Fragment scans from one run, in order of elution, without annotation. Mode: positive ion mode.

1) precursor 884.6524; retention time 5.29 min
Product m/z:
184.073 808.582 826.594 884.649
Relative intensity:
12 100 64 43

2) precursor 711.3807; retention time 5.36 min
Product m/z:
59.063 371.196 372.381 385.175 403.188 431.137 449.149 581.241 637.304 655.313 711.375
Relative intensity:
8 7 4 7 5 9 6 6 43 100 24

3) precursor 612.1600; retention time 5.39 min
Product m/z:
109.099 207.030 223.067 280.177 281.049 285.012 297.083 299.065 355.070 363.173 367.335 369.350 371.107 373.070 400.978 505.083 576.429 594.451 595.131 595.358 595.378 612.165
Relative intensity:
6 9 21 8 74 5 53 35 80 19 13 14 18 15 6 15 9 9 16 26 13 100

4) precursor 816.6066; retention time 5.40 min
Product m/z:
184.073 781.562 798.596 816.600
Relative intensity:
18 6 100 83

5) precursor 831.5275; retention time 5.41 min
Product m/z:
184.072 219.174 350.171 568.338 786.500 813.609 831.536
Relative intensity:
4 6 3 4 48 20 100

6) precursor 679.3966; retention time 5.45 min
Product m/z:
59.062 340.355 369.357 621.336 653.447
Relative intensity:
41 100 20 24 11

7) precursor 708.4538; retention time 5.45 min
Product m/z:
59.063 88.112 184.079 259.208 278.201 281.132 338.196 356.211 367.363 369.348 370.357 373.347 383.328 621.339 621.365 632.333 635.300 650.355 673.491 690.370 691.378 691.521
Relative intensity:
14 100 32 34 7 20 19 8 35 23 12 12 24 73 30 87 20 16 26 97 37 64

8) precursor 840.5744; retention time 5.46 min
Product m/z:
184.072 431.351 432.353 433.356 780.550 822.595 840.574
Relative intensity:
10 3 6 4 5 31 100

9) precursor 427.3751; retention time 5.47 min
Product m/z:
88.119 97.100 139.113 157.111 165.093 185.120 203.126 231.135 297.238 315.256 371.252 410.240 410.380 427.372
Relative intensity:
24 6 15 12 4 81 13 5 22 42 30 13 13 100

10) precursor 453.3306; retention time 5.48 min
Product m/z:
88.113 102.127 187.036 435.380 453.333
Relative intensity:
2 1 27 7 100

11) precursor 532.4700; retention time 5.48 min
Product m/z:
102.129 143.012 329.228 367.338 369.352 385.345 385.368 399.366 429.383 431.346 432.369 433.365 497.379 515.339 515.422 532.468
Relative intensity:
52 2 2 17 2 4 3 3 3 6 3 11 8 4 8 100

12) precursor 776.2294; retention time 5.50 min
Product m/z:
184.073 223.064 266.997 281.051 297.082 299.063 341.018 355.071 359.028 371.102 389.110 415.037 429.089 445.121 503.104 519.142 741.196 776.232
Relative intensity:
5 6 4 12 6 4 11 33 2 38 2 2 17 22 12 5 13 100

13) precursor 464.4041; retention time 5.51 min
Product m/z:
165.090 429.372 447.345 447.380
Relative intensity:
15 100 11 5

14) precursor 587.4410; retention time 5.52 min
Product m/z:
59.062 217.202 233.220 369.349 369.364 370.356 570.449
Relative intensity:
26 10 21 100 20 13 25

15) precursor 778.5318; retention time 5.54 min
Product m/z:
184.073 223.065 281.052 283.049 341.019 343.016 355.070 356.071 357.069 371.101 372.102 373.101 429.089 430.088 431.088 445.122 446.121 447.119 505.106 521.137 743.194 778.536
Relative intensity:
12 10 18 11 15 13 40 24 41 38 21 36 17 11 29 16 13 27 20 9 36 100

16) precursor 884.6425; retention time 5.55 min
Product m/z:
184.073 808.587 826.594 884.643
Relative intensity:
20 100 78 90

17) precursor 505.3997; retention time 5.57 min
Product m/z:
59.062 117.036 368.336 470.376 488.381 505.399
Relative intensity:
65 3 11 42 18 100

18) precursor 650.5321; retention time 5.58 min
Product m/z:
335.258 337.272 597.485 615.494 650.531
Relative intensity:
4 8 32 100 15

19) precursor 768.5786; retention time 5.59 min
Product m/z:
184.074 310.309 347.188 365.198 367.336 369.351 383.208 383.333 384.333 385.340 697.521 709.426 715.529 733.537 750.547 751.543 751.568
Relative intensity:
24 7 8 10 55 100 5 53 6 7 6 5 11 33 17 17 15

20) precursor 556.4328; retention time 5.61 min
Product m/z:
135.122 147.117 152.065 171.081 175.146 188.091 205.194 233.228 268.994 357.070 367.347 369.350 371.217 371.238 384.335 485.466 521.410 538.416 538.444 539.404 539.431 556.432
Relative intensity:
3 6 4 4 4 8 4 3 4 4 10 56 3 5 14 5 8 21 5 4 4 100

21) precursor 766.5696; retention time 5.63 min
Product m/z:
184.074 293.211 363.186 367.338 369.352 381.185 383.331 439.344 493.316 605.482 713.512 713.534 731.529 731.566 748.527 748.567 749.536
Relative intensity:
17 11 6 10 40 6 100 11 12 23 5 5 12 5 5 5 58

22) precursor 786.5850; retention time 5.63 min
Product m/z:
184.073 219.173 220.176 365.196 367.341 369.351 370.355 371.363 383.209 401.220 607.501 715.523 733.547 751.527 751.562 768.594 769.566 786.591
Relative intensity:
7 2 2 3 10 46 3 2 4 2 2 3 6 2 6 2 5 100

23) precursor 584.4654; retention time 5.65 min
Product m/z:
147.120 161.135 219.173 220.178 243.215 259.237 367.335 369.353 383.332 385.342 524.371 567.434 584.458
Relative intensity:
7 5 11 18 5 8 61 100 16 7 6 18 48

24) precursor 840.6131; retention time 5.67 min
Product m/z:
184.073 782.555 808.573 822.596
Relative intensity:
23 8 8 100

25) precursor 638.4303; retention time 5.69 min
Product m/z:
88.113 335.177 509.187 565.251 621.308 638.432
Relative intensity:
16 4 25 13 100 72

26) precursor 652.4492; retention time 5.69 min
Product m/z:
102.128 261.219 261.232 339.288 369.351 370.359 599.494 599.523 616.488 617.468 617.507 621.309 634.547 635.363 635.469 652.449
Relative intensity:
19 6 3 10 33 6 20 6 4 5 42 5 3 52 3 100

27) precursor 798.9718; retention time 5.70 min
Product m/z:
149.024 167.033 184.073 261.148 279.160 369.357 391.285 411.310 483.363 506.361 507.360 605.472 703.533 763.567 763.608 780.526 780.577 780.624 781.586
Relative intensity:
29 10 18 8 8 9 100 7 5 6 5 14 5 12 13 8 42 5 5

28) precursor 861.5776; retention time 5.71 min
Product m/z:
163.111 217.158 219.174 306.102 468.207 519.199 524.273 552.305 552.341 575.258 630.310 631.324 686.373 687.384 742.450 743.445 760.478 770.508 803.582 816.537 844.561 861.576
Relative intensity:
5 5 42 4 9 14 23 4 8 13 7 42 6 22 6 13 4 21 4 6 16 100

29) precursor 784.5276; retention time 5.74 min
Product m/z:
184.073 219.174 363.185 367.336 369.352 381.197 383.329 385.344 399.205 605.482 625.523 731.511 731.537 749.539 766.530 766.564 767.530 767.557
Relative intensity:
40 100 5 22 55 5 8 5 11 8 10 6 7 22 7 9 8 6

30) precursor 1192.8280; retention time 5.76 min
Product m/z:
219.174 220.178 784.528 785.525 801.551 802.553 1192.826
Relative intensity:
29 8 5 11 47 100 9

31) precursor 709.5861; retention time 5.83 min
Product m/z:
496.507 502.500 520.507 526.517 650.510 709.582
Relative intensity:
2 1 2 13 26 100

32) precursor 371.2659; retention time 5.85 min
Product m/z:
86.098 95.091 118.920 129.052 136.931 162.945 180.956 184.069 239.144 240.036 241.182 264.270 265.151 268.265 274.259 354.373 355.073 362.258 371.266
Relative intensity:
6 1 4 1 3 20 4 2 2 2 1 9 1 5 2 23 2 28 100

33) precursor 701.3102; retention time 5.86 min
Product m/z:
59.063 184.073 319.215 369.340 370.347 383.327 384.331 648.506 666.523 683.552
Relative intensity:
9 100 13 5 9 5 14 12 53 12

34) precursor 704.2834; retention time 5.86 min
Product m/z:
184.074 185.077 686.566
Relative intensity:
100 23 5

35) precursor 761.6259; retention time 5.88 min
Product m/z:
184.074 703.573 761.619
Relative intensity:
27 100 15

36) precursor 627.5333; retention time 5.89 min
Product m/z:
121.104 161.130 261.221 262.224 313.276 314.278 335.262 336.267 341.304 368.341 369.359 395.304 573.482 574.490 592.503 610.461 627.534
Relative intensity:
1 1 1 2 5 3 3 2 7 3 1 1 1 16 20 1 100

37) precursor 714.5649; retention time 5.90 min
Product m/z:
184.072 199.074 219.173 255.137 311.201 367.332 369.352 520.511 542.491 599.498 602.318 658.391 666.485 670.475 685.019 703.575 704.591
Relative intensity:
40 9 17 12 5 8 7 4 15 5 19 4 33 4 6 100 6

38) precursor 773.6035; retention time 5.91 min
Product m/z:
184.073 235.167 288.286 351.216 367.334 368.342 369.193 369.352 370.353 383.334 598.454 602.455 702.556 703.574 704.552 720.567 738.572 745.553 746.549 755.554 756.563 773.592
Relative intensity:
20 3 3 5 4 4 4 53 74 4 5 6 16 7 3 23 3 7 3 4 6 100

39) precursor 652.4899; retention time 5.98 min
Product m/z:
261.221 335.258 339.290 367.337 369.352 599.502 617.514 652.489
Relative intensity:
8 12 22 6 5 54 100 6

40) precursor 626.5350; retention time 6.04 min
Product m/z:
223.065 243.210 261.222 281.050 297.083 299.062 313.273 335.258 341.016 355.068 367.334 369.119 369.351 371.101 385.351 429.090 445.118 519.135 573.488 591.493 609.501 626.534
Relative intensity:
10 9 9 46 21 10 30 15 7 13 9 5 84 7 8 12 9 16 88 100 9 14

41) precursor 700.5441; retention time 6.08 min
Product m/z:
119.084 120.090 264.267 291.214 309.221 339.289 369.352 370.364 383.262 383.326 384.336 502.492 520.511 647.492 647.526 665.513 682.479 682.562 682.602 683.476 700.536
Relative intensity:
4 3 9 3 9 61 8 3 6 8 13 4 7 9 3 56 6 18 4 44 100

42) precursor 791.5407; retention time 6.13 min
Product m/z:
184.075 185.080 369.353 370.354 404.388 405.391 423.202 732.560 733.557 754.529 754.558 756.554 758.581 759.572 773.529
Relative intensity:
33 6 73 68 35 25 7 20 100 7 6 5 8 5 4

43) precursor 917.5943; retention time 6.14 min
Product m/z:
163.109 217.158 219.175 346.178 362.175 524.272 564.341 564.361 574.251 580.344 581.348 632.326 686.381 687.395 742.440 743.443 757.581 782.509 799.517 857.548 899.671 917.598
Relative intensity:
2 3 15 4 5 2 4 2 2 2 6 2 2 2 2 9 3 4 32 2 2 100

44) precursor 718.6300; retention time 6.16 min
Product m/z:
125.000 184.073 185.076 700.581 716.286
Relative intensity:
4 100 32 8 4

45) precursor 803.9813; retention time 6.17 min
Product m/z:
184.073 185.076 621.482 745.475 782.567 783.570 784.576
Relative intensity:
45 4 7 7 83 100 28

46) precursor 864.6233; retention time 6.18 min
Product m/z:
184.073 806.566 864.623
Relative intensity:
11 100 26

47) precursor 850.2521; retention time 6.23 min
Product m/z:
223.063 266.999 281.052 297.082 299.061 341.018 355.070 359.028 371.100 415.036 429.088 445.119 503.108 519.137 577.124 815.213 850.249
Relative intensity:
3 2 7 3 2 8 35 2 30 2 14 17 5 3 3 15 100

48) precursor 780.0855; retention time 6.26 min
Product m/z:
184.073 185.076 758.567 759.570 760.573
Relative intensity:
46 6 69 100 48

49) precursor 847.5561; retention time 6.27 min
Product m/z:
184.072 219.174 564.340 742.445 743.449 758.569 759.572 760.572 799.510 847.562
Relative intensity:
11 19 7 6 10 8 26 100 38 59

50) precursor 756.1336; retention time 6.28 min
Product m/z:
124.998 184.072 185.073 315.200 367.333 368.342 369.350 370.353 371.359 702.552
Relative intensity:
10 100 7 9 16 14 51 58 13 13

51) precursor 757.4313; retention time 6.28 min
Product m/z:
184.073 185.070 185.079 367.342 368.343 369.352 370.360 371.363 478.341 502.328 516.518 575.517 576.497 666.459 696.455 697.451 704.568 720.572 721.554
Relative intensity:
100 6 5 11 15 19 25 6 6 15 7 12 7 5 9 6 24 5 5

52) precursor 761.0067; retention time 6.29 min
Product m/z:
125.000 184.073 185.076 186.078 758.131
Relative intensity:
5 100 43 19 5

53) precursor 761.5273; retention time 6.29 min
Product m/z:
184.074 185.076 186.078 187.079 759.131
Relative intensity:
100 46 35 6 6

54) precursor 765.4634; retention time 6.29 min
Product m/z:
579.533 580.537 748.548
Relative intensity:
73 100 9

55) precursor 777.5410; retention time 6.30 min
Product m/z:
184.073 369.358 443.257 478.254 478.330 490.294 502.264 502.328 509.311 521.308 575.501 576.511 637.422 649.419 664.264 737.433 758.565 759.568 760.562 761.593 775.004 777.543
Relative intensity:
2 1 2 1 12 1 1 15 1 1 5 1 2 5 1 3 3 4 2 1 1 100

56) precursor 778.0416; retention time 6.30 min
Product m/z:
184.070 478.328 479.262 479.329 490.296 502.328 503.326 521.802 575.507 576.514 637.419 649.426 649.918 664.264 737.435 738.449 758.576 759.573 761.584 772.496 775.534 778.044
Relative intensity:
1 7 1 2 1 12 4 1 4 3 1 2 5 2 1 2 3 3 1 1 1 100

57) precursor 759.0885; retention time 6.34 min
Product m/z:
125.000 184.074 185.076 756.132
Relative intensity:
8 100 9 5

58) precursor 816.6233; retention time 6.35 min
Product m/z:
184.073 758.568 816.618
Relative intensity:
13 100 24

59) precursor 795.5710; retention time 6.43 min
Product m/z:
579.535 778.559 784.583 795.581
Relative intensity:
100 16 4 17

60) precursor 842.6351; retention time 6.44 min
Product m/z:
184.073 784.585 842.636
Relative intensity:
11 100 30

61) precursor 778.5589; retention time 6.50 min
Product m/z:
184.073 339.195 357.206 369.351 370.353 579.533 725.545 731.607 743.562 761.591 772.581
Relative intensity:
17 5 7 62 4 100 14 16 14 12 5

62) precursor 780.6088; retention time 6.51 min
Product m/z:
146.981 184.073 369.353 370.353 467.371 489.352 573.487 575.505 581.548 597.485 721.476 727.584 745.592 758.567 759.571
Relative intensity:
6 70 18 5 6 13 8 18 7 62 83 23 20 100 87

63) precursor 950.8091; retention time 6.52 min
Product m/z:
599.501 617.511 879.736 897.748 915.754 933.771 950.797
Relative intensity:
21 6 100 9 8 60 25

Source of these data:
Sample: method: reversed phase LC-QTOF; run type: pooled QC
Study: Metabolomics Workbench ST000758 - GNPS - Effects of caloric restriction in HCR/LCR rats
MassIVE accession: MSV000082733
